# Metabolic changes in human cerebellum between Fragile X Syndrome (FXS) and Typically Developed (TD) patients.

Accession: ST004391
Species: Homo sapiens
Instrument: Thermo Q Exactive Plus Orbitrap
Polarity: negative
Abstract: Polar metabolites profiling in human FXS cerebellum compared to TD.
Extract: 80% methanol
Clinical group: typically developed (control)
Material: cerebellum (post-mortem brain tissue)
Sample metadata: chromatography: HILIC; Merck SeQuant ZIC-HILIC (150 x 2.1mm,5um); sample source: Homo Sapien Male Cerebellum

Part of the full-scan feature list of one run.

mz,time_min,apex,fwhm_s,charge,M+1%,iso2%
74.989,11.51,2.4e4,13,-,-,-
146.024,11.54,2.2e5,12,-,-,-
78.958,11.59,1.7e5,10,-,-,-
116.923,11.59,3.9e4,12,-,-,-
130.925,11.59,2.5e4,26,-,-,-
145.050,11.64,2.0e5,9,-,-,-
91.029,11.64,1.4e5,9,-,-,-
148.051,11.64,1.1e5,9,-,-,-
163.061,11.64,1.1e5,9,-,-,-
131.035,11.64,1.0e5,9,-,-,-
92.024,11.64,9.2e4,9,-,-,-
157.051,11.64,7.7e4,9,-,-,-
82.028,11.64,7.6e4,9,-,-,-
95.024,11.64,6.5e4,10,-,-,-
81.044,11.64,6.1e4,29,-,-,-
187.062,11.64,4.8e4,7,-,-,-
113.034,11.64,4.1e4,10,-,-,-
111.055,11.64,3.9e4,10,-,-,-
207.139,11.64,2.3e4,33,-,-,-
84.008,11.66,1.7e5,31,-,-,-
116.923,11.66,3.5e4,9,-,-,-
78.958,11.73,1.4e5,6,-,-,-
123.044,11.73,9.8e4,9,-,-,-
153.091,11.73,6.2e4,284,-,-,-
146.024,11.76,2.2e5,7,-,-,-
115.039,11.76,1.6e5,19,-,-,-
114.055,11.76,2.4e4,42,-,-,-
136.891,11.78,8.0e4,298,-,-,-
136.918,11.78,4.5e4,13,-,-,-
191.019,11.78,3.1e4,52,-,-,-
134.894,11.81,2.1e5,10,-,-,-
78.958,11.81,1.2e5,7,-,-,-
130.040,11.81,5.4e4,10,-,-,-
105.045,11.81,4.6e4,17,-,-,-
87.019,11.81,2.6e4,15,-,-,-
130.925,11.81,2.4e4,41,-,-,-
183.138,11.81,2.4e4,35,-,-,-
93.016,11.81,2.3e4,22,-,-,-
146.024,11.83,2.1e5,10,-,-,-
148.051,11.83,7.4e4,10,-,-,-
